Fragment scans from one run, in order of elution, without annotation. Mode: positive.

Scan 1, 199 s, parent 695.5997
vs, > 50 %: [351.306, 695.603]
s, 15–50 %: [411.039, 635.444]
m, 4–15 %: [59.064, 217.015, 350.314, 561.204, 635.471]

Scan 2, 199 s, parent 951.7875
vs, > 50 %: [667.519]
s, 15–50 %: [607.493, 891.769, 951.784]
m, 4–15 %: [309.207, 383.248, 685.517]
w, ≤ 4 %: [323.221, 341.230, 671.977]

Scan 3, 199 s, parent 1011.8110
vs, > 50 %: [667.514, 1011.809]
s, 15–50 %: [727.543, 951.786]
w, ≤ 4 %: [309.212, 635.484, 653.505, 668.520, 685.522]

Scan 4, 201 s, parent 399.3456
vs, > 50 %: [199.071, 341.197, 358.226, 359.215, 381.321]
s, 15–50 %: [158.995, 217.019, 256.966, 296.288, 299.159, 338.970, 339.183, 381.296]
m, 4–15 %: [57.080, 59.067, 125.000, 129.052, 155.036, 156.978, 170.990, 173.011, 173.088, 199.144, 248.191, 382.234, 382.366]
w, ≤ 4 %: [283.266, 299.183]

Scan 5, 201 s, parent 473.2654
vs, > 50 %: [473.266]
s, 15–50 %: [59.062, 195.031, 279.092]
m, 4–15 %: [237.085, 279.072, 420.222]
w, ≤ 4 %: [195.056, 249.098, 353.156]

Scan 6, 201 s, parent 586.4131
vs, > 50 %: [569.381]
s, 15–50 %: [119.086, 302.309, 586.411]
m, 4–15 %: [135.082, 273.258, 289.253, 392.299, 401.193, 526.191]
w, ≤ 4 %: [196.041, 201.044, 203.141, 281.132, 295.116, 299.133, 435.310, 509.335, 551.366, 551.530]

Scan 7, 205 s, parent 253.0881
vs, > 50 %: [195.036]
s, 15–50 %: [59.063, 116.968]
m, 4–15 %: [134.980, 253.088]
w, ≤ 4 %: [114.952, 152.991]

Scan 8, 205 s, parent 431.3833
vs, > 50 %: [195.038, 237.083, 431.386]
s, 15–50 %: [116.967]
m, 4–15 %: [83.085, 163.145, 175.151, 228.190, 228.197, 244.190, 312.299, 396.303, 414.354]
w, ≤ 4 %: [59.063, 81.071, 147.108, 161.032, 181.160, 211.172, 226.184, 227.171, 244.253]

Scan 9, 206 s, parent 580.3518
vs, > 50 %: [195.035]
s, 15–50 %: [580.351]
m, 4–15 %: [116.968, 562.494]
w, ≤ 4 %: [219.170]

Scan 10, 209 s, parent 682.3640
vs, > 50 %: [637.343]
m, 4–15 %: [59.061, 353.190, 581.265, 581.283, 665.351]
w, ≤ 4 %: [119.088, 441.188, 531.262, 531.271, 635.317]

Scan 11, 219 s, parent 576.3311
vs, > 50 %: [531.272, 576.329]
s, 15–50 %: [119.085]
m, 4–15 %: [133.065, 307.120, 397.199, 411.188, 523.463, 559.469]
w, ≤ 4 %: [135.079, 195.035, 235.145, 243.101, 263.130, 279.117, 279.230, 397.213, 479.398, 558.464, 559.305]

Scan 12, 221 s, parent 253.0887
vs, > 50 %: [116.968, 195.036]
s, 15–50 %: [59.063]
m, 4–15 %: [134.978, 253.090]
w, ≤ 4 %: [152.990]

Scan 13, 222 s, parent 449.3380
vs, > 50 %: [59.062, 449.341]
s, 15–50 %: [195.038]
m, 4–15 %: [116.973, 243.025, 279.235, 431.019, 431.388, 432.274]
w, ≤ 4 %: [117.011, 135.114, 195.135, 199.017, 243.014, 287.253]

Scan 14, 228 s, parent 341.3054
vs, > 50 %: [341.307]
m, 4–15 %: [165.066, 168.052, 228.099]
w, ≤ 4 %: [117.015]

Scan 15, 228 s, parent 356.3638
vs, > 50 %: [59.063]
s, 15–50 %: [356.362]
m, 4–15 %: [253.140, 298.307]
w, ≤ 4 %: [338.346]

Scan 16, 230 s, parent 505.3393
vs, > 50 %: [505.337]
s, 15–50 %: [59.062]
m, 4–15 %: [195.033, 447.382]
w, ≤ 4 %: [195.046]

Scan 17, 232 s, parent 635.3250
vs, > 50 %: [635.323]
s, 15–50 %: [523.202, 579.263]
m, 4–15 %: [219.173, 361.095]
w, ≤ 4 %: [59.062, 163.114, 223.056, 241.195, 271.208, 279.114, 297.122, 335.168, 411.082, 467.130, 467.151, 575.381, 579.234]

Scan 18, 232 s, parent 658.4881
vs, > 50 %: [658.491]
s, 15–50 %: [177.092]
m, 4–15 %: [459.260]
w, ≤ 4 %: [133.067, 309.190, 373.098, 597.430, 598.416, 598.441, 656.367]

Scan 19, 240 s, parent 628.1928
vs, > 50 %: [355.072, 371.102, 628.197]
s, 15–50 %: [223.064, 341.017, 429.087, 445.122]
m, 4–15 %: [266.998, 281.050, 297.084, 389.117, 593.157, 611.176]
w, ≤ 4 %: [73.048, 207.032, 241.074, 285.008, 299.063, 359.025, 611.313]

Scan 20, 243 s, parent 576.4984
vs, > 50 %: [279.232, 559.468, 576.491]
s, 15–50 %: [479.080, 520.106]
m, 4–15 %: [123.118, 137.132, 195.141, 375.326, 496.417, 531.267, 541.460]
w, ≤ 4 %: [81.072, 95.088, 173.135, 209.151, 219.207, 243.217, 291.232, 297.098, 300.921, 417.364, 447.344, 457.367, 479.378, 541.498, 558.455, 559.391]

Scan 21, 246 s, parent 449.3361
vs, > 50 %: [59.063, 449.338]
w, ≤ 4 %: [195.036]

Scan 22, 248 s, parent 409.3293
vs, > 50 %: [149.023, 392.287]
s, 15–50 %: [150.026, 409.328]
m, 4–15 %: [167.033, 168.036, 279.157, 280.162]
w, ≤ 4 %: [57.072, 71.087, 113.133, 262.152]

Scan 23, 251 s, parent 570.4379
vs, > 50 %: [177.091, 570.436]
m, 4–15 %: [133.065, 371.210, 489.465, 517.459, 553.481]
w, ≤ 4 %: [133.083, 255.231, 507.474, 535.468]

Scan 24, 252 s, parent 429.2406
vs, > 50 %: [429.240]
m, 4–15 %: [195.041, 383.325, 384.334]
w, ≤ 4 %: [59.061]

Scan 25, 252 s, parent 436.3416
vs, > 50 %: [149.024, 391.284, 436.339]
m, 4–15 %: [113.131, 167.035, 261.149, 279.149, 279.166, 419.378]
w, ≤ 4 %: [57.069, 71.086, 195.039, 376.280]

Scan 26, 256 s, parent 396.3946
vs, > 50 %: [59.063, 149.023]
s, 15–50 %: [379.211, 396.395]
m, 4–15 %: [71.087, 101.060, 249.075, 261.152]
w, ≤ 4 %: [55.057, 57.073, 113.132, 119.072, 336.324]

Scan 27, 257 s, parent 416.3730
vs, > 50 %: [399.248, 416.374]
s, 15–50 %: [399.337]
m, 4–15 %: [71.090, 199.074, 222.206, 273.211, 299.163, 299.171, 319.281, 399.317, 399.355]
w, ≤ 4 %: [120.090, 193.120, 371.298]

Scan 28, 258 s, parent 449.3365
vs, > 50 %: [59.063, 449.337]
m, 4–15 %: [388.987, 431.012]
w, ≤ 4 %: [59.085, 152.893, 195.040]

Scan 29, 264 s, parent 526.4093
vs, > 50 %: [526.416]
s, 15–50 %: [177.091, 327.189]
m, 4–15 %: [133.065]
w, ≤ 4 %: [89.060, 133.084, 509.403]

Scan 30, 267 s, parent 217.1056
vs, > 50 %: [217.104]
s, 15–50 %: [98.977, 155.074, 173.091]
m, 4–15 %: [69.072, 175.983]

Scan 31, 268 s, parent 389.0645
vs, > 50 %: [195.036]
s, 15–50 %: [116.968, 371.055]
m, 4–15 %: [389.067]
w, ≤ 4 %: [134.978, 152.988, 329.007]

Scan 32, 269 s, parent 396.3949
vs, > 50 %: [59.062, 149.023]
s, 15–50 %: [379.211, 396.397]
m, 4–15 %: [101.060, 119.071, 261.147]
w, ≤ 4 %: [113.135, 159.100, 249.077, 379.241, 379.347]

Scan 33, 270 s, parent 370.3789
vs, > 50 %: [59.063, 370.381]
s, 15–50 %: [325.331]
m, 4–15 %: [212.238, 227.122, 312.323, 324.329, 325.283, 353.335]
w, ≤ 4 %: [335.282, 335.342, 336.405, 353.233, 353.249, 353.301]

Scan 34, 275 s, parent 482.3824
vs, > 50 %: [177.092]
s, 15–50 %: [133.064, 283.156, 283.171, 283.188, 465.388, 482.376]
m, 4–15 %: [133.087, 223.058, 281.055, 288.263, 362.309, 422.342, 441.294, 465.347, 465.359]
w, ≤ 4 %: [283.052]

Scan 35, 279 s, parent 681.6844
vs, > 50 %: [344.350]
s, 15–50 %: [681.685]
m, 4–15 %: [621.308, 664.451]

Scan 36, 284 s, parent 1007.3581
vs, > 50 %: [1007.356]
s, 15–50 %: [895.232, 951.298]
w, ≤ 4 %: [463.053, 479.084, 621.313]

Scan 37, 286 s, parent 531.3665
vs, > 50 %: [531.371]
s, 15–50 %: [59.063]
w, ≤ 4 %: [119.085, 266.181]

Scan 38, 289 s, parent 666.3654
vs, > 50 %: [621.310, 666.367]
m, 4–15 %: [509.184, 565.246]
w, ≤ 4 %: [433.155, 453.121]

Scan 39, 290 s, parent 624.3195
vs, > 50 %: [624.317]
m, 4–15 %: [511.190, 512.190, 567.252, 568.254]
w, ≤ 4 %: [216.144, 223.049, 224.055, 225.055, 243.177, 272.214, 273.214, 278.132, 279.111, 281.121, 335.177, 336.178, 337.173, 337.189, 338.189, 398.060, 399.074, 434.164, 454.125, 454.138, 455.130, 456.127, 510.182]

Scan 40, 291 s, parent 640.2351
vs, > 50 %: [623.314]
s, 15–50 %: [510.188, 511.191, 567.253, 622.313]
m, 4–15 %: [454.126, 455.128, 566.250]
w, ≤ 4 %: [223.051, 224.055, 272.208, 279.114, 280.118, 335.177, 336.180, 337.183, 509.185]

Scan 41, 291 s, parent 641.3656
vs, > 50 %: [624.318]
m, 4–15 %: [511.188, 512.193, 567.252, 568.255, 623.313]
w, ≤ 4 %: [455.128, 456.127, 510.187]

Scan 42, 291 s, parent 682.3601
vs, > 50 %: [622.312]
s, 15–50 %: [510.185, 566.249, 621.309, 682.364]
m, 4–15 %: [509.186, 565.246]
w, ≤ 4 %: [272.206, 280.117, 335.178, 336.175, 453.127, 454.126, 661.779]

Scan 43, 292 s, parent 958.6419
vs, > 50 %: [621.308]
s, 15–50 %: [958.641]
m, 4–15 %: [338.342, 509.185, 565.247]
w, ≤ 4 %: [335.178]

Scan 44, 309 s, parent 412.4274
vs, > 50 %: [59.064, 412.426]
s, 15–50 %: [232.982, 311.020, 395.256, 395.366]
m, 4–15 %: [149.133, 217.023, 250.994, 367.377]
w, ≤ 4 %: [109.103, 395.281]

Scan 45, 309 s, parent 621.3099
vs, > 50 %: [621.305]
s, 15–50 %: [509.187]
m, 4–15 %: [223.048, 453.124, 565.225, 565.250]
w, ≤ 4 %: [175.022, 213.158, 215.142, 235.093, 241.061, 271.208, 279.109, 279.126, 297.125, 335.159, 335.178, 397.059, 433.152, 509.211, 519.328, 526.215, 526.233, 547.225, 603.286]

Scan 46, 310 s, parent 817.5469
vs, > 50 %: [688.393, 817.542]
s, 15–50 %: [219.175, 632.328, 744.451, 800.510]
m, 4–15 %: [163.113, 179.106, 346.168, 364.181, 470.223, 526.288, 576.263, 757.508]
w, ≤ 4 %: [195.036, 308.127, 470.244, 576.278, 582.355, 670.383, 744.515, 800.542]

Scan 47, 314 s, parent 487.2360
vs, > 50 %: [417.158]
s, 15–50 %: [487.235]
m, 4–15 %: [147.017, 229.004, 361.097]
w, ≤ 4 %: [159.018, 165.029, 225.063, 232.984, 324.919, 427.015, 445.036]

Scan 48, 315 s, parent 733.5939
vs, > 50 %: [675.543]
s, 15–50 %: [184.073, 733.594]

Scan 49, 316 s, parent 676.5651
vs, > 50 %: [184.074]
s, 15–50 %: [185.077]
w, ≤ 4 %: [125.000, 658.533]

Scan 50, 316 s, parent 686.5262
vs, > 50 %: [675.544, 686.533]
s, 15–50 %: [184.071, 638.452]
m, 4–15 %: [474.461, 514.446, 514.471]
w, ≤ 4 %: [492.482]

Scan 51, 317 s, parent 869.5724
vs, > 50 %: [675.541]
s, 15–50 %: [184.073, 869.566]

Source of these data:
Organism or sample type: Homo sapiens
This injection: clinical group: stopped therapy within 6 months due to arthralgia; method: positive mode; time: baseline; material: serum; treatment: before aromatase inhibitor therapy
Title: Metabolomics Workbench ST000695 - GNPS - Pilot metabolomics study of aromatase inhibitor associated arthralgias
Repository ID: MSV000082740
